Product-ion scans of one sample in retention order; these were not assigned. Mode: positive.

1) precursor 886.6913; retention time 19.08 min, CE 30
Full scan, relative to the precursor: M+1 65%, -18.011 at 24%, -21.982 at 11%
    (93.070,381)
    (95.085,348)
    (97.065,282)
    (105.070,339)
    (107.086,264)
    (109.101,407)
    (119.085,305)
    (121.102,509)
    (131.086,400)
    (133.102,550)
    (145.101,335)
    (159.117,479)
    (184.074,1000)
    (201.165,361)
    (320.830,311)
    (421.150,323)
    (445.946,333)

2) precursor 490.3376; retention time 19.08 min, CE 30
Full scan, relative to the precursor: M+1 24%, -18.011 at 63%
    (59.060,100)
    (88.112,1000)
    (102.128,316)
    (138.824,90)

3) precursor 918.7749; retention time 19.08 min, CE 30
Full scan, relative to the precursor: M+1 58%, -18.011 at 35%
    (95.865,617)
    (184.073,1000)
    (260.821,597)
    (277.216,838)
    (490.020,709)
    (589.525,959)

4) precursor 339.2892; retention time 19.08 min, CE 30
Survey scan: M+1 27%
    (95.086,1000)
    (211.084,941)
    (339.291,853)

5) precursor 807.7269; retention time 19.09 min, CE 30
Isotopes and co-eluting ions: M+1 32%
    (102.128,886)
    (184.074,1000)
    (224.179,351)
    (419.329,331)

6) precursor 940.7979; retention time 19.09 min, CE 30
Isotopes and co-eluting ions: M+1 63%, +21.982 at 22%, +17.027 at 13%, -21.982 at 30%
    (109.101,751)
    (212.687,686)
    (601.519,1000)
    (623.511,792)

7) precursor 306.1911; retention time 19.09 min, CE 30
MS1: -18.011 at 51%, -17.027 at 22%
    (86.451,879)
    (113.060,982)
    (114.332,836)
    (137.427,854)
    (177.703,828)
    (239.527,883)
    (256.689,819)
    (281.939,1000)

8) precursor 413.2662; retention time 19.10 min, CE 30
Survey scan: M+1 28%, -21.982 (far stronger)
    (59.060,205)
    (68.976,155)
    (88.112,281)
    (301.142,384)
    (328.678,158)
    (413.270,1000)

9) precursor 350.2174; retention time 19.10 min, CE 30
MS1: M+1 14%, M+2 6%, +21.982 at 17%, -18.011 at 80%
    (50.956,923)
    (52.646,772)
    (54.624,899)
    (72.109,975)
    (73.650,939)
    (98.670,772)
    (133.382,880)
    (216.577,1000)

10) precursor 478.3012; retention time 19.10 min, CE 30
    (88.112,1000)

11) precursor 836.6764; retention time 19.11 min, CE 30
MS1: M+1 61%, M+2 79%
    (95.085,1000)
    (121.101,622)
    (184.073,474)
    (517.425,659)
    (523.465,435)

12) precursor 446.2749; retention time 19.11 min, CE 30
    (55.062,83)
    (74.096,107)
    (88.112,1000)
    (102.128,388)

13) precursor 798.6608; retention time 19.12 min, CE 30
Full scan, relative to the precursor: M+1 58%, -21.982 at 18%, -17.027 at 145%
    (93.070,473)
    (95.086,297)
    (105.070,372)
    (109.101,785)
    (119.085,354)
    (121.101,638)
    (135.117,560)
    (161.133,481)
    (184.074,864)
    (297.245,378)
    (505.425,1000)
    (541.428,592)
    (555.438,539)

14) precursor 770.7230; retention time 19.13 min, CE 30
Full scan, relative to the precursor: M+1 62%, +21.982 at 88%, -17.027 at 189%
    (88.112,622)
    (113.060,1000)
    (184.075,492)
    (699.660,427)

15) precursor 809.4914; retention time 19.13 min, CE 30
    (107.889,711)
    (128.275,832)
    (184.074,1000)

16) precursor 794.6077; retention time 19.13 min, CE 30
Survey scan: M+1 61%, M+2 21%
    (132.138,278)
    (184.073,218)
    (197.083,425)
    (235.097,1000)
    (251.842,236)
    (436.321,216)
    (462.924,206)
    (507.374,275)
    (794.611,712)

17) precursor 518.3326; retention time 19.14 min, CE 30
    (88.112,1000)
    (102.128,327)
    (172.956,360)
    (186.217,330)

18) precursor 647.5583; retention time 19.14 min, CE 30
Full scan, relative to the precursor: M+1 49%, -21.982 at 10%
    (71.951,59)
    (93.009,43)
    (251.256,64)
    (252.260,45)
    (441.289,52)
    (647.566,1000)

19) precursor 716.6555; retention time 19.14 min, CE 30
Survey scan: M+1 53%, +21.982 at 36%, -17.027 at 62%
    (89.060,697)
    (133.086,1000)
    (524.869,303)

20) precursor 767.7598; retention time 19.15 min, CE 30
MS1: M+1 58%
    (88.112,1000)
    (99.804,49)
    (113.060,60)
    (173.081,89)
    (194.454,49)

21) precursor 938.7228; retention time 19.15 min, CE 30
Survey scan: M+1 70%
    (100.111,424)
    (107.086,636)
    (117.070,603)
    (119.085,529)
    (131.086,1000)
    (133.102,623)
    (135.118,399)
    (145.102,519)
    (159.117,523)
    (184.073,841)
    (201.163,575)
    (343.752,412)
    (352.721,490)
    (391.764,438)
    (619.475,755)
    (625.513,465)

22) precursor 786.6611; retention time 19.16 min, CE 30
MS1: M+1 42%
    (83.085,264)
    (91.054,313)
    (93.070,461)
    (95.086,658)
    (107.086,462)
    (109.101,604)
    (121.101,396)
    (131.088,316)
    (135.116,304)
    (184.074,1000)
    (277.321,267)
    (339.109,298)
    (465.392,455)
    (491.409,477)
    (519.438,471)
    (543.444,880)

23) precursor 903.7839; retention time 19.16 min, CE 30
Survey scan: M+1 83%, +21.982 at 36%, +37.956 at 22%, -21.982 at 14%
    (124.157,842)
    (184.072,983)
    (192.461,1000)
    (195.408,879)
    (279.456,846)
    (317.605,999)
    (404.588,945)

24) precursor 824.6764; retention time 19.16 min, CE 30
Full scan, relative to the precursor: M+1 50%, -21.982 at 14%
    (95.085,1000)
    (184.073,643)
    (406.501,501)
    (622.560,868)

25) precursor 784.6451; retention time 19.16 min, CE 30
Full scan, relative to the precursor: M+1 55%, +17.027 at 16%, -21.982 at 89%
    (106.053,335)
    (121.102,442)
    (184.074,453)
    (580.134,354)
    (702.638,1000)
    (760.989,369)

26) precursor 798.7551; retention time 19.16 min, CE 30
    (95.086,781)
    (121.101,800)
    (492.478,736)
    (505.426,1000)
    (569.463,667)

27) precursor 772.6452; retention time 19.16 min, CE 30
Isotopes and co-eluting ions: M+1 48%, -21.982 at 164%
    (117.155,344)
    (151.190,375)
    (184.073,1000)
    (505.425,574)

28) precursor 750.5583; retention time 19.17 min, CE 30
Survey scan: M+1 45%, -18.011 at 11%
    (88.112,1000)
    (109.101,32)
    (119.162,31)

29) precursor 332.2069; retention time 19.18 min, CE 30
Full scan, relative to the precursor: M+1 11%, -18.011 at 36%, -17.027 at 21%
    (64.087,425)
    (88.112,1000)
    (169.086,451)
    (208.263,428)

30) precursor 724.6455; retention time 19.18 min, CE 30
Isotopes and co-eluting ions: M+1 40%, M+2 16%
    (101.112,690)
    (250.254,1000)
    (312.761,771)
    (445.327,834)

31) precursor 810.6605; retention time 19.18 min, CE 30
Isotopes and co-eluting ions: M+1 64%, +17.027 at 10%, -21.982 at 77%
    (91.934,396)
    (95.085,885)
    (119.085,532)
    (131.085,522)
    (168.932,351)
    (184.073,415)
    (197.790,377)
    (204.098,365)
    (297.241,672)
    (325.277,407)
    (491.409,1000)

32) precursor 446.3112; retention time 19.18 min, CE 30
    (51.437,145)
    (53.178,176)
    (53.216,144)
    (60.303,151)
    (66.271,192)
    (88.112,1000)
    (96.651,140)
    (102.127,269)
    (130.325,147)
    (433.907,169)

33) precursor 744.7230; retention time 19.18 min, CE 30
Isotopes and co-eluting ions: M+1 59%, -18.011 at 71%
    (83.850,111)
    (88.112,1000)
    (101.602,124)
    (105.179,123)
    (107.893,120)
    (130.366,126)
    (178.000,148)

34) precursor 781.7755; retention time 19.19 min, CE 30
    (102.128,1000)
    (107.086,278)
    (118.123,896)
    (167.071,280)
    (182.081,509)
    (204.112,322)
    (343.908,303)
    (621.506,297)

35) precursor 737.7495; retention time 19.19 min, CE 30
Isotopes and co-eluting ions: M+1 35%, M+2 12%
    (88.112,1000)
    (93.494,140)
    (129.456,128)
    (155.156,130)
    (157.440,129)
    (668.673,145)

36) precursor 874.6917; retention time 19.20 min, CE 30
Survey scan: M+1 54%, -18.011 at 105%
    (95.086,893)
    (98.077,255)
    (105.070,474)
    (109.101,610)
    (117.070,315)
    (119.086,470)
    (121.101,422)
    (123.117,447)
    (131.086,545)
    (145.101,385)
    (147.117,279)
    (159.117,426)
    (161.132,326)
    (171.117,336)
    (175.148,273)
    (184.074,476)
    (201.164,526)
    (297.245,311)
    (366.010,308)
    (555.441,1000)
    (561.490,602)
    (867.703,333)

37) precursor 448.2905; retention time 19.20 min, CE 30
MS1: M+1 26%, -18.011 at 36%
    (78.077,111)
    (78.440,102)
    (88.112,1000)
    (102.576,114)

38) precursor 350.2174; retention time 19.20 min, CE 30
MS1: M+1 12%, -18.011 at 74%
    (64.853,939)
    (69.437,1000)
    (69.574,919)
    (72.620,964)
    (73.236,883)

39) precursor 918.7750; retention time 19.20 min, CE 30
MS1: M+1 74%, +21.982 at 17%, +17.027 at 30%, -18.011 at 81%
    (111.157,1000)
    (134.179,875)

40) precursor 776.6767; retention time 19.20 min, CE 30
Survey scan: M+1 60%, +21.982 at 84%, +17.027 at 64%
    (86.434,331)
    (96.475,377)
    (184.074,1000)
    (271.150,311)
    (337.311,319)

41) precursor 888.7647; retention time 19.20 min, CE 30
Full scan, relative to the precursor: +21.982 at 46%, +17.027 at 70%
    (95.086,418)
    (147.118,350)
    (184.074,1000)
    (240.927,350)
    (784.987,405)

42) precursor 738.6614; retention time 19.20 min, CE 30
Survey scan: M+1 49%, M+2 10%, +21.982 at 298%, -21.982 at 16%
    (88.112,1000)
    (123.099,344)
    (168.216,417)
    (229.904,319)
    (242.057,318)
    (526.031,341)
    (597.164,392)
    (661.149,359)
    (725.935,384)

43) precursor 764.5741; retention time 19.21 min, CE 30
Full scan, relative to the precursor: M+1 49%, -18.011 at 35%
    (99.158,53)
    (102.128,1000)
    (364.776,49)
    (429.949,46)

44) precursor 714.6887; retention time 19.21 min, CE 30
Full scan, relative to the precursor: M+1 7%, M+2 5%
    (99.074,144)
    (172.058,141)
    (278.284,163)
    (296.296,180)
    (297.298,412)
    (314.304,187)
    (678.660,344)
    (695.674,307)
    (696.677,1000)

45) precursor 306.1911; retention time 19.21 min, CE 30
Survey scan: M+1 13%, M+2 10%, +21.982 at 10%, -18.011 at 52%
    (58.733,895)
    (77.890,866)
    (158.106,947)
    (162.564,1000)

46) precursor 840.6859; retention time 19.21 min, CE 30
    (184.072,543)
    (258.451,407)
    (297.621,417)
    (298.027,404)
    (840.677,1000)

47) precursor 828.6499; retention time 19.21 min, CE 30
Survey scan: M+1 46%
    (184.073,1000)
    (321.219,416)
    (328.377,417)

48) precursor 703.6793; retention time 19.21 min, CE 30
    (80.879,431)
    (89.060,1000)
    (133.086,783)
    (207.929,394)

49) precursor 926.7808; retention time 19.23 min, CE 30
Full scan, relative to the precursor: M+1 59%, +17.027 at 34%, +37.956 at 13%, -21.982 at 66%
    (109.101,528)
    (184.074,618)
    (317.898,344)
    (325.278,353)
    (462.734,397)
    (589.524,1000)

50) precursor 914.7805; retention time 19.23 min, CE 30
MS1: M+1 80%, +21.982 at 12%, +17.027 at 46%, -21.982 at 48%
    (287.238,450)
    (366.271,432)
    (575.507,1000)
    (611.506,673)

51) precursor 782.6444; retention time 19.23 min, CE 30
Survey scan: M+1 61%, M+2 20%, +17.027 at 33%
    (88.112,604)
    (90.124,515)
    (95.086,558)
    (109.101,804)
    (123.117,1000)
    (167.070,788)
    (312.978,634)

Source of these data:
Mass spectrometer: Thermo Orbitrap ID-X Tribrid
Run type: pooled QC
Method: positive mode lipidomics, C18
This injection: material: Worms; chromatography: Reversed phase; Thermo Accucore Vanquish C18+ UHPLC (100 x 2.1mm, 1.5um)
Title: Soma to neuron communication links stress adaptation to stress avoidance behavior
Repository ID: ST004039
